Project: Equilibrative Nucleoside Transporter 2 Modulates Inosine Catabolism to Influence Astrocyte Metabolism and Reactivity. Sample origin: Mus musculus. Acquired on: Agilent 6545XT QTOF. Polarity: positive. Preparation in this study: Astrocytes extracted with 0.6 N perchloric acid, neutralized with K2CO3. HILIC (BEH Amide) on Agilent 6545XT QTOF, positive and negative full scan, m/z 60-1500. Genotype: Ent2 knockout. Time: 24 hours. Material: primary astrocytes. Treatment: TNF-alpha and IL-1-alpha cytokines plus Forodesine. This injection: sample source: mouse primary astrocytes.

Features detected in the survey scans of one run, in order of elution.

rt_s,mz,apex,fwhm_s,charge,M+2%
143,356.133,3.7e2,3,-,-
143,228.193,3.6e2,8,-,-
143,151.112,3.3e2,8,-,-
143,165.054,3.2e2,9,-,-
143,195.122,2.9e2,5,-,-
143,81.913,2.7e2,9,-,-
143,99.044,9.2e2,43,-,-
143,184.096,7.5e2,4,-,-
143,159.059,7.4e2,5,-,-
143,129.066,3.9e2,3,-,-
144,90.055,1.3e3,4,-,-
144,202.107,1.2e3,5,-,-
144,266.074,1.1e3,7,-,-
144,113.059,1.0e3,20,-,-
144,231.083,7.3e2,5,-,-
144,202.180,6.5e2,45,-,-
144,124.076,4.9e2,2,-,-
144,154.086,3.8e2,16,-,-
144,211.133,3.6e2,13,-,-
144,209.101,6.7e2,4,-,-
144,109.076,6.1e2,33,-,-
144,166.107,5.6e2,6,-,-
144,324.091,3.4e2,2,-,-
144,116.071,3.1e2,2,-,-
144,187.108,2.6e2,4,-,-
145,100.076,1.2e3,5,-,-
145,89.059,4.5e2,16,-,-
145,234.091,3.7e2,13,-,-
145,393.286,3.3e2,21,-,-
146,193.119,1.1e3,8,-,-
146,269.161,5.4e2,2,-,-
146,87.044,5.4e2,10,-,-
146,59.049,3.3e2,12,-,-
146,144.927,1.2e3,8,-,-
146,134.081,8.0e2,8,-,-
147,189.033,6.1e2,3,-,-
147,160.900,4.5e2,6,-,-
147,156.029,4.3e2,3,-,-
148,162.013,6.0e2,3,-,-
148,209.054,4.7e2,5,-,-
149,130.142,7.5e2,17,-,-
149,204.226,5.3e2,16,-,-
150,106.066,7.2e2,5,-,-
150,497.021,4.5e2,2,-,-
150,288.288,3.4e2,6,-,-
150,134.060,1.1e3,4,-,-
150,113.016,1.0e3,3,-,-
150,183.003,6.2e2,3,-,-
150,233.014,6.2e2,10,-,-
150,132.076,5.5e2,3,-,-
150,94.041,5.3e2,3,-,-
150,141.010,3.6e2,4,-,-
151,153.010,1.3e3,5,-,-
151,262.002,1.0e3,4,-,-
151,69.070,6.8e2,9,-,-
151,182.000,5.8e2,6,-,-
151,107.049,4.9e2,2,-,-
151,232.030,4.3e2,7,-,-
151,125.015,4.3e2,3,-,-
151,155.026,4.2e2,7,-,-
151,237.195,3.6e2,15,-,-
151,204.044,1.1e3,3,-,-
151,101.017,9.8e2,3,-,-
151,110.096,6.6e2,22,-,-
151,73.085,5.8e2,18,-,-
151,275.979,5.7e2,5,-,-
151,198.196,5.3e2,18,-,-
151,134.118,5.0e2,8,-,-
151,112.076,3.4e2,4,-,-
151,353.116,3.2e2,2,-,-
152,133.032,1.1e3,10,-,-
152,281.988,5.1e2,10,-,-
152,297.961,3.3e2,5,-,-
152,425.362,2.6e2,4,-,-
152,104.053,8.0e2,11,-,-
152,519.381,3.9e2,10,-,-
152,78.005,3.5e2,9,-,-
152,196.169,3.3e2,2,-,-
153,147.169,7.7e2,18,-,-
153,125.071,7.7e2,15,-,-
153,103.040,4.4e2,2,-,-
153,180.077,3.3e2,2,-,-
153,96.056,3.2e2,2,-,-
153,169.061,5.7e2,9,-,-
153,159.116,5.4e2,11,-,-
153,259.165,5.0e2,3,-,-
153,389.996,4.6e2,2,-,-
153,205.045,4.1e2,3,-,-
153,117.110,3.3e2,5,-,-
154,205.993,1.0e3,4,-,-
154,451.167,8.7e2,3,-,-
154,100.021,7.0e2,3,-,-
154,159.065,6.7e2,10,-,-
154,136.063,6.6e2,4,-,-
154,237.036,6.3e2,4,-,-
154,157.043,5.7e2,4,-,-
154,175.053,5.1e2,3,-,-
154,70.066,4.7e2,10,-,-
154,159.989,3.7e2,2,-,-
154,290.062,3.5e2,2,-,-
154,231.026,3.5e2,3,-,-
154,87.044,3.1e2,5,-,-
154,89.059,2.8e2,2,-,-
154,228.006,2.7e2,6,-,-
154,217.027,1.2e3,3,-,-
154,86.006,3.9e2,2,-,-
155,84.974,4.6e2,3,-,-
155,121.040,1.4e3,3,-,-
155,95.060,1.2e3,3,-,-
155,201.087,1.1e3,4,-,-
155,100.040,6.1e2,5,-,-
155,96.068,5.8e2,9,-,-
155,318.057,3.4e2,3,-,-
156,130.050,1.3e3,5,-,-
156,283.069,1.1e3,3,-,-
156,393.089,7.2e2,2,-,-
156,303.185,5.9e2,7,-,-
156,299.043,5.1e2,2,-,-
156,297.159,4.6e2,2,-,-
156,78.985,3.7e2,4,-,-
156,88.076,3.6e2,5,-,-
156,173.092,3.0e2,3,-,-
156,160.097,3.9e2,6,-,-
157,96.081,5.0e2,42,-,-
157,83.085,3.7e2,6,-,-
157,102.091,2.5e2,6,-,-
157,101.060,7.6e2,15,-,-
157,219.043,7.5e2,5,-,-
157,100.076,7.3e2,12,-,-
157,94.041,4.4e2,3,-,-
158,150.058,7.0e2,12,-,-
158,98.060,3.2e2,10,-,-
158,102.055,1.1e3,11,-,-
158,143.117,6.9e2,17,-,-
158,152.070,6.4e2,26,-,-
158,218.113,3.8e2,9,-,-
158,85.065,3.7e2,20,-,-
158,141.010,2.6e2,3,-,-
159,194.102,5.2e2,8,-,-
159,176.092,4.9e2,7,-,-
159,142.122,4.6e2,44,-,-
159,123.117,4.0e2,16,-,-
159,140.081,3.8e2,3,-,-
159,117.110,3.7e2,12,-,-
159,107.049,3.5e2,5,-,-
159,155.007,2.8e2,3,-,-
159,140.068,8.7e2,8,-,-
159,152.057,6.7e2,13,-,-
159,251.982,4.0e2,13,-,-
160,137.097,5.4e2,25,-,-
160,391.284,4.5e2,20,-,-
160,74.060,4.4e2,8,-,-
160,99.055,4.0e2,4,-,-
160,393.285,3.7e2,9,-,-
160,130.086,7.7e2,12,-,-
160,107.086,4.3e2,16,-,-
160,108.044,3.2e2,8,-,-
160,154.086,3.1e2,13,-,-
160,231.026,3.0e2,5,-,-
161,178.086,1.3e3,9,-,-
161,130.159,9.7e2,40,-,-
161,181.123,4.8e2,15,-,-
161,155.108,4.4e2,11,-,-
161,111.055,3.9e2,5,-,-
161,425.362,3.7e2,12,-,-
161,195.122,3.7e2,14,-,-
161,201.101,1.1e3,14,-,-
161,260.069,5.6e2,4,-,-
161,250.987,3.2e2,4,-,-
162,123.055,1.0e3,9,-,-
162,223.977,7.7e2,13,-,-
162,81.045,6.3e2,7,-,-
162,110.060,4.2e2,9,-,-
162,463.978,3.1e2,2,-,-
163,88.087,4.8e2,2,-,-
163,195.138,4.6e2,44,-,-
163,122.096,4.6e2,18,-,-
163,157.086,3.1e2,8,-,-
163,201.933,2.6e2,2,-,-
164,185.128,4.5e2,2,-,-
164,83.050,4.0e2,12,-,-
164,116.071,3.3e2,10,-,-
164,501.065,9.2e2,6,-,-
164,95.049,6.7e2,7,-,-
164,626.078,5.0e2,5,-,-
164,376.050,4.9e2,7,-,-
164,419.243,4.5e2,4,-,-
164,121.064,4.3e2,14,-,-
164,171.099,3.2e2,3,-,-
165,119.049,7.5e2,6,-,-
165,156.077,3.1e2,5,-,-
165,166.086,2.6e2,8,-,-
165,123.044,1.4e3,7,-,-
165,127.025,9.6e2,8,-,-
165,795.056,7.9e2,8,-,-
165,545.028,6.7e2,8,-,-
165,109.064,6.3e2,15,-,-
165,85.910,5.9e2,17,-,-
165,648.059,4.6e2,7,-,-
165,253.032,2.9e2,3,-,-
166,163.977,1.0e3,8,-,-
166,273.017,8.2e2,8,-,-
166,222.113,7.1e2,12,-,-
166,337.142,4.2e2,32,-,-
166,78.985,3.9e2,5,-,-
166,330.195,2.8e2,3,-,-
166,414.001,2.7e2,5,-,-
166,670.041,6.0e2,8,-,-
166,155.070,4.6e2,20,-,-
166,189.086,4.5e2,4,-,-
166,277.062,4.2e2,8,-,-
166,342.238,3.8e2,9,-,-
166,81.913,3.2e2,9,-,-
166,150.000,2.7e2,4,-,-
167,222.196,6.5e2,3,-,-
167,539.020,4.4e2,6,-,-
167,147.077,3.9e2,5,-,-
167,91.054,8.8e2,9,-,-
167,160.108,8.0e2,9,-,-
167,70.066,6.9e2,7,-,-
167,153.138,6.8e2,5,-,-
167,435.987,4.8e2,8,-,-
167,692.023,3.6e2,4,-,-
167,331.062,3.5e2,6,-,-
168,74.072,1.0e3,2,-,-
168,194.117,9.2e2,43,-,-
168,103.955,7.9e2,16,-,-
168,147.044,4.2e2,7,-,-
168,817.037,3.7e2,7,-,-
168,196.144,3.3e2,5,-,-
168,115.123,1.4e3,9,-,-
168,420.014,1.1e3,10,-,-
168,55.054,6.3e2,13,-,-
168,198.196,3.9e2,8,-,-
168,374.023,3.8e2,7,-,-
168,105.954,3.7e2,11,-,-
169,186.122,4.8e2,6,-,-
169,174.160,4.1e2,4,-,-
169,111.055,2.7e2,3,-,-
169,159.168,8.5e2,9,-,-
169,201.159,7.2e2,2,-,-
169,441.995,6.0e2,9,-,-
169,359.124,5.1e2,8,-,-
169,82.914,3.6e2,8,-,-
169,73.084,6.6e2,12,-,-
169,180.102,4.0e2,5,-,-
170,85.028,1.4e3,2,-,-
170,148.133,9.4e2,2,-,-
170,106.087,9.1e2,2,-,-
170,332.956,7.3e2,5,-,-
170,295.000,6.7e2,9,-,-
170,94.065,4.6e2,6,-,-
170,463.978,4.1e2,3,-,-
171,316.981,1.0e3,15,-,-
174,157.097,1.1e3,2,-,-
175,138.055,1.4e3,4,-,-
175,226.091,7.4e2,5,-,-
175,165.054,1.5e3,3,-,-
175,182.082,1.2e3,6,-,-
175,91.054,5.9e2,7,-,-
176,123.044,7.1e2,4,-,-
176,359.124,6.0e2,6,-,-
176,93.012,5.8e2,6,-,-
176,101.008,5.5e2,7,-,-
176,479.952,3.9e2,3,-,-
176,139.051,5.1e2,5,-,-
176,143.019,4.5e2,6,-,-
176,101.060,3.9e2,4,-,-
177,227.187,1.5e3,8,-,-
177,200.095,1.4e3,7,-,-
177,152.070,4.4e2,6,-,-
177,457.967,4.0e2,5,-,-
177,104.082,1.2e3,4,-,-
177,144.102,5.4e2,3,-,-
177,55.054,4.5e2,5,-,-
177,430.160,2.6e2,4,-,-
178,441.995,6.9e2,6,-,-
178,294.999,6.2e2,8,-,-
178,189.018,4.6e2,10,-,-
178,142.142,4.0e2,6,-,-
178,90.111,3.3e2,5,-,-
178,195.123,2.8e2,3,-,-
178,138.066,8.3e2,3,-,-
178,361.189,7.1e2,7,-,-
178,95.086,5.9e2,5,-,-
178,435.985,5.3e2,11,-,-
178,99.044,4.6e2,5,-,-
178,201.101,4.4e2,5,-,-
178,106.087,4.2e2,12,-,-
178,262.122,4.2e2,4,-,-
178,167.107,3.9e2,5,-,-
178,817.037,3.9e2,4,-,-
178,115.076,3.6e2,4,-,-
178,128.126,3.5e2,5,-,-
178,143.154,3.5e2,5,-,-
178,111.080,3.3e2,4,-,-
178,158.996,2.8e2,2,-,-
178,567.008,2.6e2,3,-,-
179,545.027,5.1e2,6,-,-
179,113.060,3.8e2,4,-,-
179,375.097,3.2e2,4,-,-
179,122.081,1.2e3,7,-,-
179,420.013,1.0e3,8,-,-
179,103.086,5.4e2,7,-,-
179,119.089,4.5e2,5,-,-
179,114.066,4.5e2,4,-,-
179,223.977,3.9e2,4,-,-
179,125.071,3.5e2,5,-,-
180,83.911,1.3e3,23,-,-
180,240.108,1.2e3,5,-,-
180,104.071,1.0e3,7,-,-
180,162.113,4.8e2,10,-,-
180,78.985,3.0e2,5,-,-
180,153.091,2.9e2,3,-,-
180,795.056,8.9e2,8,-,-
180,670.041,5.8e2,9,-,-
180,93.070,4.6e2,4,-,-
180,122.096,3.1e2,5,-,-
181,273.016,9.2e2,8,-,-
181,297.160,4.4e2,3,-,-
181,128.070,3.2e2,5,-,-
181,400.027,2.8e2,4,-,-
181,163.975,1.2e3,10,-,-
181,131.118,1.2e3,7,-,-
181,120.102,1.1e3,11,-,-
181,413.999,5.1e2,9,-,-
181,121.102,3.4e2,6,-,-
181,399.030,3.0e2,4,-,-
181,797.052,3.0e2,2,-,-
182,648.059,8.3e2,6,-,-
182,539.020,5.5e2,7,-,-
182,376.050,1.5e3,4,-,-
182,1023.103,7.4e2,4,-,-
182,898.085,4.4e2,3,-,-
182,1143.160,4.1e2,2,-,-
182,1025.101,3.1e2,2,-,-
182,960.593,3.0e2,2,-,-
183,751.092,1.0e3,3,-,-
183,876.107,8.7e2,3,-,-
183,628.076,6.0e2,3,-,-
183,585.553,4.7e2,3,-,-
183,1148.116,3.7e2,2,-,-
183,1018.146,3.2e2,2,-,-
183,160.107,3.2e2,5,-,-
183,96.996,2.9e2,5,-,-
183,525.042,5.6e2,7,-,-
183,108.995,2.9e2,3,-,-
184,524.048,5.8e2,6,-,-
184,81.913,3.6e2,12,-,-
184,186.160,8.1e2,4,-,-
184,288.983,5.4e2,10,-,-
185,123.055,1.4e3,5,-,-
185,59.060,1.4e3,13,-,-
185,95.061,6.3e2,7,-,-
185,359.123,4.8e2,5,-,-
185,185.960,1.2e3,4,-,-
185,112.076,1.1e3,4,-,-
185,441.996,5.2e2,2,-,-
185,328.223,2.7e2,5,-,-
186,92.050,1.3e3,6,-,-
186,316.982,8.3e2,3,-,-
186,332.956,5.8e2,2,-,-
186,463.978,4.4e2,2,-,-
186,260.069,3.0e2,2,-,-
186,111.055,4.8e2,5,-,-
186,148.097,4.8e2,15,-,-
187,129.102,5.9e2,16,-,-
187,93.057,4.1e2,5,-,-
187,304.169,4.1e2,6,-,-
187,90.935,3.8e2,7,-,-
187,143.154,3.4e2,11,-,-
187,102.091,5.6e2,13,-,-
187,158.997,3.6e2,8,-,-
188,124.025,1.4e3,11,-,-
188,90.091,9.9e2,6,-,-
188,128.126,3.9e2,12,-,-
188,93.011,2.4e2,4,-,-
188,204.134,6.2e2,8,-,-
188,100.076,6.0e2,17,-,-
188,198.087,4.5e2,4,-,-
188,84.996,3.6e2,9,-,-
189,157.169,6.0e2,12,-,-
189,101.060,4.6e2,10,-,-
189,90.110,3.8e2,13,-,-
189,139.123,1.4e3,22,-,-
189,110.071,1.0e3,10,-,-
189,85.910,6.0e2,20,-,-
189,96.081,4.4e2,18,-,-
189,142.142,3.7e2,11,-,-
189,399.347,3.6e2,8,-,-
190,98.060,9.2e2,10,-,-
190,109.076,7.6e2,11,-,-
190,101.071,4.7e2,5,-,-
190,77.038,4.6e2,19,-,-
190,125.025,3.4e2,9,-,-
190,113.071,1.2e3,7,-,-
190,229.155,5.8e2,21,-,-
190,93.070,5.5e2,12,-,-
190,101.008,5.2e2,11,-,-
190,55.054,4.8e2,11,-,-
